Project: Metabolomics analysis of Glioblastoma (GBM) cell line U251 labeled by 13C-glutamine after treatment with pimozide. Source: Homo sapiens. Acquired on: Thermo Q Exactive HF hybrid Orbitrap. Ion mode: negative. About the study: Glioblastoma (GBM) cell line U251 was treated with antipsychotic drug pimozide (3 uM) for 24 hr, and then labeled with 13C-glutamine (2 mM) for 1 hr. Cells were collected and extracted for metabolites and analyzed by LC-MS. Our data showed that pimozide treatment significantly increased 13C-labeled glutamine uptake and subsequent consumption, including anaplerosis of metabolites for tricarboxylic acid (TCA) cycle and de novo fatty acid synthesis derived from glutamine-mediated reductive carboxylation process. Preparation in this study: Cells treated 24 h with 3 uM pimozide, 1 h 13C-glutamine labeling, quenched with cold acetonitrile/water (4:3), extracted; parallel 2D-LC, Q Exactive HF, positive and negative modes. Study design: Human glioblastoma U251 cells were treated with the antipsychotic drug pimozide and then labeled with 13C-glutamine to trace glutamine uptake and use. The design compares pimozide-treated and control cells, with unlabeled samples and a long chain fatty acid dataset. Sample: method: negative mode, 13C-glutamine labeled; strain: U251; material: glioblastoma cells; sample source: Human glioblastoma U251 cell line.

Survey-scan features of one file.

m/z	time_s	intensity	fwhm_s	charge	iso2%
190.994	1007	1.9e5	29	-	-
230.987	1007	1.6e5	39	-	-
170.988	1008	2.1e5	29	-	-
215.129	1008	1.9e5	3	1	-
233.082	1008	1.6e5	3	1	-
173.118	1008	1.4e5	4	1	-
293.006	1009	2.4e5	32	1	-
294.982	1009	2.1e5	28	-	-
159.103	1010	3.4e5	3	1	-
152.997	1010	1.6e5	25	-	-
208.984	1011	2.2e5	28	-	-
92.996	1011	1.5e5	32	-	-
176.998	1012	3.3e5	28	-	-
242.987	1012	1.4e5	26	-	-
247.001	1012	1.0e6	28	1	-
211.098	1013	8.6e5	4	1	1
239.092	1013	2.4e5	3	1	-
215.129	1020	8.1e5	3	1	1
213.015	1021	1.2e5	4	-	-
171.103	1024	1.8e5	3	1	-
239.129	1026	1.3e5	3	-	-
205.009	1028	1.7e5	22	-	-
355.021	1028	3.4e5	40	-	-
152.035	1028	2.9e5	6	1	-
223.097	1028	2.6e5	3	1	-
371.016	1028	1.1e5	86	-	-
310.163	1028	5.7e5	3	1	-
250.995	1028	1.3e5	44	-	-
241.010	1028	2.3e5	23	-	-
278.152	1028	2.1e5	2	1	33
232.985	1028	1.8e5	16	-	-
252.990	1028	1.4e5	29	-	-
378.151	1029	1.3e5	3	1	-
341.004	1029	4.7e5	42	1	-
373.011	1029	3.8e5	49	-	-
368.998	1029	1.6e5	58	1	-
351.009	1029	1.8e5	63	-	-
337.030	1029	1.5e5	45	1	-
289.010	1029	1.8e5	30	1	-
173.118	1030	4.9e5	3	1	-
326.988	1031	3.2e5	33	-	-
357.061	1033	1.9e5	3	1	-
223.000	1033	3.3e5	39	-	-
259.001	1036	2.6e5	11	-	-
209.004	1036	1.1e5	15	-	-
401.087	1036	1.2e5	2	1	-
279.007	1036	9.0e5	10	-	-
174.999	1038	1.3e5	6	-	-
248.997	1039	2.7e5	19	-	-
274.995	1039	1.7e5	52	-	-
241.144	1042	1.3e5	4	1	-
312.125	1042	1.1e5	8	-	-
244.137	1042	9.7e5	8	1	4
358.994	1046	3.2e5	34	-	-
255.006	1046	1.7e5	24	-	-
233.082	1046	1.6e5	3	1	-
387.028	1046	1.5e5	43	-	-
188.952	1047	1.1e5	3	-	-
321.017	1048	1.6e5	31	-	-
220.984	1049	2.3e5	8	-	-
238.995	1049	5.0e5	14	-	-
240.990	1049	4.8e5	9	1	-
218.988	1049	3.3e5	12	1	-
260.997	1049	3.2e5	9	-	-
310.997	1049	4.1e5	8	1	-
307.000	1049	2.4e5	36	1	-
229.144	1050	4.8e5	3	1	-
130.993	1051	2.3e5	7	-	-
243.124	1051	1.4e5	3	1	-
194.989	1051	2.6e5	7	-	-
391.001	1052	3.1e5	34	1	-
285.125	1053	1.4e5	4	1	-
268.985	1053	2.4e5	9	-	-
202.994	1055	1.6e5	8	-	-
273.016	1055	1.7e5	34	1	-
269.139	1056	2.2e5	3	1	-
173.118	1057	1.9e5	3	1	-
311.014	1059	1.7e5	17	-	-
339.008	1060	2.8e5	30	-	-
235.097	1060	2.3e5	3	1	-
324.992	1061	2.1e5	19	1	-
144.992	1061	1.8e5	7	-	-
278.987	1061	5.0e5	11	1	-
281.003	1061	2.4e5	6	-	-
94.995	1062	2.6e5	7	-	-
269.139	1063	2.6e5	3	-	-
262.993	1063	2.2e5	8	1	-
220.984	1063	2.2e5	5	-	-
213.150	1063	1.7e5	4	1	-
305.082	1063	4.5e5	3	1	-
303.007	1063	2.1e5	21	-	-
245.002	1063	2.0e5	8	1	-
248.978	1063	1.1e5	4	-	-
178.994	1064	1.3e5	5	-	-
280.985	1065	1.7e5	14	1	-
289.069	1065	1.2e5	3	1	-
405.018	1065	2.3e5	48	-	-
227.129	1066	3.4e5	3	1	-
287.012	1067	2.5e5	35	-	-
437.024	1067	1.3e5	54	-	-
292.985	1067	1.3e5	6	-	-
259.001	1067	3.1e5	5	-	-
300.991	1068	2.4e5	59	1	-
326.988	1068	2.0e5	6	-	-
240.990	1069	1.1e6	4	1	-
267.006	1069	1.2e5	82	-	-
408.989	1069	1.1e5	53	-	-
243.006	1069	1.3e5	5	-	-
291.007	1070	2.9e5	9	-	-
343.020	1070	1.6e5	19	-	-
272.997	1070	2.1e5	34	-	-
214.994	1070	1.5e5	6	-	-
207.102	1071	3.2e5	3	1	-
423.007	1072	2.2e5	45	-	-
329.004	1072	3.2e5	20	1	-
315.181	1072	1.2e5	3	1	-
283.001	1073	2.2e5	46	-	-
282.982	1075	5.6e5	3	1	7
328.987	1075	2.8e5	3	1	-
234.983	1075	2.0e5	3	1	-
319.001	1075	1.4e5	44	-	-
236.979	1076	1.2e5	4	-	-
243.160	1078	6.1e5	3	1	-
258.981	1079	6.1e5	6	1	-
146.966	1079	4.4e5	121	-	-
288.991	1079	1.3e5	22	1	-
305.003	1080	4.9e5	18	1	-
220.984	1080	1.1e5	6	-	-
294.982	1080	1.7e5	5	-	-
281.003	1080	1.1e5	14	-	-
136.863	1082	1.2e5	129	-	-
326.988	1082	1.9e5	5	1	-
318.982	1083	2.9e5	6	-	-
178.994	1083	1.1e5	3	-	-
356.998	1083	4.3e5	15	-	-
320.998	1083	4.1e5	11	-	-
296.978	1083	2.9e5	4	1	-
286.976	1083	1.3e5	3	-	-
361.011	1084	3.4e5	15	-	-
236.979	1084	1.2e5	3	-	-
276.991	1084	1.4e5	6	-	-
132.868	1085	3.4e5	131	-	-
346.994	1086	3.5e5	6	1	-
209.155	1087	7.3e5	3	1	-
321.132	1087	3.5e5	3	-	-
336.992	1087	1.5e5	13	-	-
440.996	1087	1.3e5	43	-	-
353.004	1088	1.7e5	31	-	-
455.014	1088	1.4e5	65	1	-
307.019	1088	1.5e5	30	-	-
177.092	1088	1.1e6	3	1	-
389.003	1088	1.5e5	31	1	-
469.030	1088	1.2e5	50	-	-
284.997	1089	1.7e5	89	-	-
274.976	1090	1.0e6	3	-	-
191.108	1090	1.1e6	3	1	-
360.992	1090	1.4e5	4	-	-
319.019	1092	1.1e5	24	-	-
257.139	1092	2.7e5	6	1	-
223.134	1092	1.2e5	3	1	-
332.998	1092	1.5e5	52	1	-
379.000	1094	4.0e5	9	-	-
134.865	1097	3.3e5	130	-	-
338.988	1097	3.3e5	7	1	-
323.150	1097	1.3e5	3	1	-
374.986	1098	2.4e5	17	-	-
487.020	1098	1.2e5	56	-	-
298.976	1098	1.2e5	3	-	-
290.987	1099	1.1e5	40	-	-
337.010	1100	2.0e5	26	-	-
241.144	1101	6.2e5	6	1	-
322.994	1102	3.5e5	28	-	-
325.009	1102	2.9e5	23	-	-
340.984	1103	1.3e5	6	1	-
257.175	1104	1.1e5	3	1	-
293.175	1104	3.7e5	3	1	-
298.994	1105	2.1e5	6	1	-
357.017	1106	1.2e5	16	-	-
264.990	1107	2.7e5	5	1	-
317.004	1107	1.2e5	81	-	-
323.150	1108	3.4e5	3	1	-
370.993	1108	1.6e5	29	-	-
214.051	1109	1.3e5	3	-	-
232.984	1109	1.4e5	3	-	-
350.988	1110	1.4e5	42	-	-
302.987	1110	1.4e5	37	-	-
356.976	1111	1.3e5	7	-	-
396.987	1112	1.4e5	16	-	-
343.000	1114	2.9e5	15	-	-
363.007	1116	1.3e5	15	1	-
210.077	1116	1.2e5	3	-	-
355.000	1117	2.5e5	26	-	-
334.994	1117	1.2e5	42	-	-
435.006	1118	1.1e5	34	-	-
375.009	1119	1.3e5	22	-	-
420.250	1123	2.4e5	3	1	-
199.134	1123	1.6e5	4	1	-
431.184	1124	1.4e5	3	1	-
251.129	1126	1.1e5	4	1	-
224.093	1127	1.9e5	3	-	-
195.139	1127	2.3e5	3	1	-
356.977	1129	1.2e5	3	-	-
236.093	1130	1.2e5	3	1	-
293.175	1133	2.2e5	3	1	-
360.989	1135	1.6e5	10	-	-
372.989	1136	2.0e5	17	-	-
210.077	1136	3.2e5	3	1	-
236.093	1138	1.6e5	4	1	-
323.150	1143	1.5e5	5	-	-
253.083	1147	3.2e5	4	1	-
209.101	1149	5.6e5	3	1	-
275.165	1160	4.0e5	3	1	-
239.067	1182	1.9e5	3	1	-
221.154	1188	1.6e5	3	1	-
233.154	1193	1.1e6	3	1	-
118.924	1203	1.1e6	46	-	-
119.924	1203	1.3e5	42	-	-
277.144	1204	1.5e5	3	1	-
265.147	1205	1.2e5	19	-	-
184.916	1214	1.3e5	72	-	-
452.922	1216	3.8e5	92	-	-
520.909	1216	2.2e5	92	-	-
588.897	1216	1.3e5	69	-	-
249.149	1224	2.1e5	3	-	-
276.160	1225	1.2e5	3	-	-
387.156	1243	4.3e5	3	1	-
387.156	1266	3.5e5	9	1	-
182.989	1272	1.2e6	146	1	-
228.994	1272	5.3e5	153	1	-
383.189	1274	1.5e5	5	-	-
86.008	1295	2.0e5	105	-	-
398.233	1299	4.2e5	3	1	-
86.008	1300	1.7e5	1	-	-
102.932	1308	8.7e5	43	-	-
348.885	1308	1.2e5	38	-	-
248.973	1308	1.1e5	76	-	-
142.929	1308	7.3e5	38	-	-
117.919	1308	3.2e5	47	-	-
229.901	1308	1.6e5	22	-	-
396.218	1309	1.3e5	3	-	-
102.938	1312	1.6e5	41	-	-
212.911	1313	2.9e5	37	-	-
377.273	1313	3.3e5	4	-	-
312.836	1313	1.1e6	17	1	8
200.859	1313	3.6e5	18	-	-
113.926	1314	5.4e5	50	-	-
310.841	1314	1.1e5	16	-	-
280.898	1318	1.2e5	20	-	-
355.158	1319	8.1e5	3	1	7
130.992	1319	1.5e5	30	-	-
308.998	1319	1.3e5	25	-	-
291.007	1319	1.2e5	11	-	-
259.001	1319	1.3e5	46	-	-
112.006	1319	1.5e5	12	-	-
162.982	1319	1.8e5	15	-	-
226.995	1319	1.3e5	16	-	-
68.014	1324	2.6e5	132	-	-
86.008	1324	2.1e5	26	-	-
189.921	1327	1.7e5	1	-	-
101.941	1327	1.4e5	0	-	-
141.924	1327	1.1e6	1	-	-
136.892	1327	1.1e6	1	-	-
158.939	1327	6.9e5	1	-	-
119.947	1327	3.9e5	1	-	-
135.895	1327	3.7e5	1	-	-
323.909	1327	1.5e5	1	-	-
121.944	1327	1.2e5	1	-	-
225.796	1327	1.0e6	1	-	-
125.900	1327	9.9e5	1	1	22
170.944	1327	8.2e5	1	-	-
296.890	1327	7.0e5	1	-	-
333.938	1327	5.1e5	1	-	-
364.878	1327	4.9e5	1	-	-
298.887	1327	4.8e5	1	-	-
94.925	1327	4.5e5	1	-	-
432.865	1327	4.1e5	1	-	-
218.988	1327	3.7e5	1	-	-
500.852	1327	3.7e5	1	-	-
159.869	1327	3.6e5	1	-	-
139.002	1327	3.5e5	1	-	-
401.926	1327	3.5e5	1	-	-
68.996	1327	3.5e5	4	-	-
265.950	1327	3.3e5	1	-	-
366.875	1327	3.2e5	1	-	-
228.902	1327	3.1e5	1	-	-
250.995	1327	3.0e5	1	-	-
568.840	1327	2.9e5	1	-	-
434.862	1327	2.9e5	1	-	-
100.961	1327	2.6e5	1	-	-
172.941	1327	2.5e5	1	-	-
197.963	1327	2.3e5	1	-	-
502.849	1327	2.0e5	1	-	-
268.985	1327	1.9e5	1	-	-
230.900	1327	1.9e5	1	-	-
278.973	1327	1.7e5	1	-	-
570.836	1327	1.7e5	1	-	-
537.898	1327	1.6e5	1	-	-
234.983	1327	1.5e5	1	-	-
300.992	1327	1.4e5	1	-	-
289.890	1327	1.3e5	1	-	-
252.947	1327	1.3e5	1	-	-
122.000	1327	1.3e5	1	-	-
168.992	1327	1.3e5	1	-	-
283.001	1327	1.2e5	1	-	-
236.979	1327	1.2e5	1	-	-
357.877	1327	1.2e5	1	-	-
656.886	1327	9.8e5	1	-	-
578.869	1327	9.6e5	1	-	-
534.924	1327	8.8e5	1	1	-
164.929	1327	7.9e5	1	-	-
100.905	1327	7.6e5	1	-	-
134.047	1327	7.3e5	1	-	-
367.906	1327	7.2e5	1	-	-
602.913	1327	6.6e5	1	-	-
224.803	1327	6.1e5	1	-	-
166.926	1327	5.8e5	1	-	-
331.842	1327	5.7e5	1	-	-
435.894	1327	5.6e5	1	1	-
194.989	1327	5.5e5	1	-	-
724.873	1327	5.0e5	1	-	-
512.878	1327	4.9e5	1	-	-
112.007	1327	4.7e5	1	-	-
646.857	1327	4.5e5	1	-	-
475.886	1327	4.5e5	1	1	-
226.801	1327	4.4e5	1	-	-
329.844	1327	3.8e5	1	-	-
232.764	1327	3.5e5	1	-	-
320.935	1327	3.5e5	1	-	-
233.943	1327	3.4e5	1	-	-
148.925	1327	3.3e5	1	-	-
333.839	1327	3.1e5	1	-	-
580.866	1327	3.0e5	1	-	-
456.909	1327	2.8e5	1	-	-
524.896	1327	2.8e5	1	-	-
388.922	1327	2.7e5	1	-	-
670.901	1327	2.7e5	1	-	-
714.844	1327	2.6e5	1	-	-
468.897	1327	2.5e5	1	-	-
113.981	1327	2.5e5	1	-	-
200.998	1327	2.5e5	1	-	-
543.873	1327	2.3e5	1	-	-
184.916	1327	2.2e5	1	-	-
400.909	1327	2.2e5	1	-	-
648.854	1327	2.1e5	1	-	-
108.936	1327	2.1e5	1	-	-
469.913	1327	2.0e5	1	-	-
144.895	1327	2.0e5	1	-	-
234.761	1327	2.0e5	1	-	-
792.860	1327	2.0e5	1	-	-
152.992	1327	1.9e5	1	-	-
503.880	1327	1.8e5	1	-	-
536.885	1327	1.7e5	1	-	-
230.766	1327	1.6e5	1	-	-
611.862	1327	1.4e5	1	-	-
276.992	1327	1.3e5	16	-	-
110.934	1327	1.1e5	1	-	-
107.956	1327	1.1e5	1	-	-
344.980	1327	1.1e5	1	-	-
138.860	1327	6.7e5	1	-	-
339.911	1327	6.3e5	1	1	-
332.921	1327	2.8e5	1	-	-
109.986	1327	2.1e5	1	-	-
264.934	1327	1.6e5	1	-	-
407.900	1327	1.5e5	1	-	-
133.924	1327	1.3e5	1	-	-
313.934	1327	1.3e5	1	-	-
524.833	1327	1.1e5	1	-	-
410.907	1327	1.1e6	1	-	-
532.865	1327	1.0e6	1	-	-
386.862	1327	7.1e5	1	-	-
187.942	1327	5.6e5	4	-	-
600.853	1327	5.1e5	1	-	-
478.893	1327	4.9e5	1	-	-
388.858	1327	4.7e5	1	-	-
546.880	1327	4.3e5	1	-	-
412.902	1327	4.0e5	1	-	-
534.862	1327	4.0e5	1	-	-
400.882	1327	3.3e5	1	-	-
393.894	1327	2.8e5	1	-	-
668.842	1327	2.6e5	1	-	-
332.897	1327	2.6e5	1	1	-
454.849	1327	2.5e5	1	-	-
602.851	1327	2.2e5	1	-	-
456.846	1327	2.2e5	1	-	-
128.960	1327	2.1e5	1	-	-
614.870	1327	2.0e5	1	-	-
480.888	1327	2.0e5	1	-	-
522.837	1327	1.7e5	1	-	-
229.937	1327	1.6e5	3	-	-
402.877	1327	1.2e5	1	-	-
342.919	1328	7.4e5	1	-	-
318.875	1328	4.5e5	1	-	-
325.906	1328	3.2e5	1	-	-
320.871	1328	3.1e5	1	-	-
544.821	1328	3.1e5	1	-	-
344.915	1328	2.8e5	1	-	-
362.875	1328	2.8e5	2	-	-
276.927	1328	2.6e5	1	-	-
394.891	1328	2.3e5	1	-	-
326.903	1328	2.0e5	1	-	-
